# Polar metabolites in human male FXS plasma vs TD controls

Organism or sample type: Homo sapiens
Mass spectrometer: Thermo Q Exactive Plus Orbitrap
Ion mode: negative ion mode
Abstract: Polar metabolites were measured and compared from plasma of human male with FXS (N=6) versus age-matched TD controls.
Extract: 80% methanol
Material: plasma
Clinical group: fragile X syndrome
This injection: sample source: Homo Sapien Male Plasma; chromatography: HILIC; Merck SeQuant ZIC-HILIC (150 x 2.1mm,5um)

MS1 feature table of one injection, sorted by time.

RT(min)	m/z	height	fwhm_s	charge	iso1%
3.70	177.022	7.1e5	17	1	11
3.70	197.067	1.5e5	35	-	-
3.70	194.045	8.9e4	10	-	-
3.70	127.039	8.9e4	63	-	-
3.70	79.029	7.3e4	6	-	-
3.70	139.003	6.6e4	7	-	-
3.73	589.233	1.3e5	48	-	-
3.73	211.989	1.1e5	13	-	-
3.73	415.198	7.1e4	60	-	-
3.75	144.029	2.0e5	19	-	-
3.78	212.075	1.6e5	323	-	-
3.80	79.956	3.7e5	9	-	-
3.80	213.001	1.8e5	14	-	-
3.80	154.983	6.6e4	7	-	-
3.80	141.091	6.5e4	7	-	-
3.80	446.994	1.1e5	9	1	17
3.80	233.984	8.4e4	11	-	-
3.82	151.061	1.7e5	13	-	-
3.82	144.019	7.8e4	20	-	-
3.82	210.994	6.9e4	10	-	-
3.82	96.959	6.4e4	6	-	-
3.82	239.068	6.4e4	4	-	-
3.82	135.038	6.3e4	11	-	-
3.85	463.945	1.3e5	13	-	-
3.85	132.044	9.7e4	11	-	-
3.85	154.086	8.5e4	32	-	-
3.87	84.027	1.2e5	29	-	-
3.87	79.029	1.2e5	7	-	-
3.87	94.040	1.1e5	11	-	-
3.87	218.068	1.0e5	10	-	-
3.87	155.070	9.8e4	13	-	-
3.87	155.107	9.2e4	33	-	-
3.87	178.072	9.1e4	10	-	-
3.87	187.097	7.5e4	12	-	-
3.87	90.026	7.2e4	14	-	-
3.92	136.990	2.4e5	17	-	-
3.92	167.045	1.3e5	30	-	-
3.94	257.078	7.8e4	40	-	-
3.94	187.073	7.5e4	6	-	-
3.94	95.060	7.2e4	24	-	-
3.94	378.032	6.8e4	19	1	21
3.94	154.050	6.6e4	17	-	-
3.97	165.041	3.0e5	27	-	-
3.97	179.034	2.6e5	17	-	-
3.97	142.065	2.1e5	20	-	-
3.97	195.052	1.1e5	35	-	-
3.99	107.049	1.0e5	32	-	-
3.99	243.992	7.3e4	20	-	-
3.99	89.036	7.3e4	33	-	-
3.99	105.018	7.0e4	29	-	-
4.02	186.055	1.9e5	19	-	-
4.02	164.034	1.1e5	45	-	-
4.02	140.034	9.2e4	153	-	-
4.04	297.153	5.9e5	160	-	-
4.04	265.148	3.3e5	159	-	-
4.04	76.003	2.3e5	6	-	-
4.04	126.055	1.0e5	106	-	-
4.04	147.055	8.5e4	16	-	-
4.04	187.073	7.7e4	20	-	-
4.04	153.018	7.4e4	13	-	-
4.04	153.066	6.4e4	7	-	-
4.04	624.340	8.1e4	33	-	-
4.06	311.666	1.7e5	21	-	-
4.06	168.049	1.0e5	82	-	-
4.06	149.994	9.4e4	36	-	-
4.06	152.034	8.3e4	29	-	-
4.14	293.891	9.4e4	42	-	-
4.14	288.909	7.2e4	39	-	-
4.14	411.090	6.9e4	86	-	-
4.16	84.019	1.0e5	6	-	-
4.16	122.071	1.0e5	65	-	-
4.16	104.024	8.9e4	7	-	-
4.16	154.086	7.8e4	16	-	-
4.16	280.097	6.7e4	65	-	-
4.18	147.030	1.3e5	10	-	-
4.18	115.029	7.8e4	30	-	-
4.18	104.042	7.8e4	7	-	-
4.18	150.041	7.1e4	33	-	-
4.18	197.082	6.8e4	16	-	-
4.18	240.100	6.4e4	26	-	-
4.21	210.931	1.4e5	45	-	-
4.21	172.070	1.2e5	19	-	-
4.21	119.043	1.1e5	7	-	-
4.21	218.068	9.5e4	17	-	-
4.21	92.032	8.7e4	10	-	-
4.21	178.073	8.1e4	6	-	-
4.21	139.003	7.8e4	25	-	-
4.21	175.025	7.2e4	10	-	-
4.21	122.054	6.5e4	13	-	-
4.21	211.061	6.5e4	9	-	-
4.23	220.101	4.1e5	18	-	-
4.23	199.097	9.4e4	29	-	-
4.26	189.033	2.1e5	19	-	-
4.26	137.986	6.7e4	30	-	-
4.28	92.974	6.0e5	14	-	-
4.28	314.056	5.9e5	23	2	30
4.28	132.011	5.0e5	14	-	-
4.28	629.119	2.3e5	22	1	31
4.28	94.971	2.2e5	16	-	-
4.28	207.087	2.2e5	30	-	-
4.28	305.978	1.8e5	12	-	-
4.28	818.556	9.1e4	22	-	-
4.28	112.970	8.4e4	9	-	-
4.28	170.081	7.7e4	6	-	-
4.30	311.902	6.9e4	37	-	-
4.33	195.033	1.6e5	14	-	-
4.33	115.014	1.4e5	7	-	-
4.33	155.045	1.2e5	45	-	-
4.33	272.884	1.1e5	77	-	-
4.33	149.054	9.1e4	10	-	-
4.33	189.041	8.3e4	7	-	-
4.33	119.043	7.6e4	9	-	-
4.33	221.104	7.3e4	27	-	-
4.33	127.075	6.6e4	13	-	-
4.33	106.048	6.4e4	6	-	-
4.35	155.001	2.1e5	13	-	-
4.35	303.072	1.7e5	18	1	17
4.35	137.046	1.2e5	7	-	-
4.35	141.066	1.0e5	62	-	-
4.35	79.029	1.0e5	12	-	-
4.35	100.998	9.3e4	7	-	-
4.35	84.019	9.2e4	7	-	-
4.35	170.046	8.8e4	55	-	-
4.35	134.972	8.4e4	39	-	-
4.38	221.030	1.9e5	12	-	-
4.38	160.006	7.9e4	9	-	-
4.40	310.902	2.8e5	39	-	-
4.40	212.067	1.1e5	14	-	-
4.40	174.961	9.6e4	45	-	-
4.40	227.129	8.8e4	38	-	-
4.40	294.888	8.4e4	35	-	-
4.40	144.029	8.4e4	10	-	-
4.40	156.066	8.1e4	22	-	-
4.40	154.050	7.1e4	12	-	-
4.42	180.041	2.6e5	24	-	-
4.42	224.056	6.3e4	14	-	-
4.45	174.055	2.4e5	14	-	-
4.45	252.002	1.5e5	14	2	28
4.45	218.996	1.3e5	16	-	-
4.47	177.077	4.7e5	82	-	-
4.47	202.073	3.8e5	118	-	-
4.47	218.103	3.7e5	23	-	-
4.47	142.040	1.7e5	9	-	-
4.47	241.084	1.5e5	13	-	-
4.47	242.104	1.4e5	25	-	-
4.47	213.078	1.2e5	67	-	-
4.47	115.050	1.2e5	44	-	-
4.47	162.041	1.0e5	56	-	-
4.47	103.998	1.0e5	62	-	-
4.47	109.028	9.8e4	98	-	-
4.47	92.032	9.3e4	24	-	-
4.47	249.089	9.0e4	9	-	-
4.47	219.088	8.4e4	36	-	-
4.47	175.025	7.1e4	9	-	-
4.47	144.019	6.5e4	6	-	-
4.50	194.045	1.2e5	16	-	-
4.50	95.013	8.3e4	45	-	-
4.52	208.976	2.3e5	10	-	-
4.52	149.993	6.9e4	6	-	-
4.52	345.043	9.7e4	22	-	-
4.54	188.986	1.8e5	14	-	-
4.54	283.155	7.6e4	27	-	-
4.54	334.897	7.0e4	10	-	-
4.57	94.976	1.0e5	55	-	-
4.59	165.018	8.9e4	29	-	-
4.59	100.984	8.9e4	79	-	-
4.59	96.044	7.9e4	70	-	-
4.59	153.066	6.9e4	39	-	-
4.62	100.003	1.2e5	17	-	-
4.64	106.980	5.0e5	161	-	-
4.64	171.040	3.7e5	21	-	-
4.64	127.050	3.7e5	29	-	-
4.64	76.003	3.5e5	14	-	-
4.64	108.038	3.4e5	82	-	-
4.64	135.066	3.4e5	16	-	-
4.64	191.057	2.1e5	30	-	-
4.64	155.035	2.0e5	20	-	-
4.64	204.088	1.7e5	40	-	-
4.64	162.030	1.7e5	31	-	-
4.64	97.003	1.6e5	16	-	-
4.64	115.014	1.6e5	17	-	-
4.64	140.045	1.5e5	21	-	-
4.64	118.003	1.5e5	30	-	-
4.64	172.070	1.4e5	13	-	-
4.64	201.089	1.4e5	39	-	-
4.64	164.057	1.3e5	19	-	-
4.64	229.084	1.3e5	14	-	-
4.64	108.032	1.2e5	42	-	-
4.64	136.014	1.2e5	26	-	-
4.64	215.093	1.2e5	44	-	-
4.64	172.051	1.1e5	20	-	-
4.64	147.055	1.1e5	36	-	-
4.64	212.057	1.1e5	70	-	-
4.64	137.071	1.1e5	42	-	-
4.64	123.030	1.1e5	36	-	-
4.64	215.068	1.1e5	9	-	-
4.64	115.029	1.0e5	22	-	-
4.64	217.072	9.9e4	16	-	-
4.64	160.070	9.5e4	11	-	-
4.64	144.019	9.2e4	27	-	-
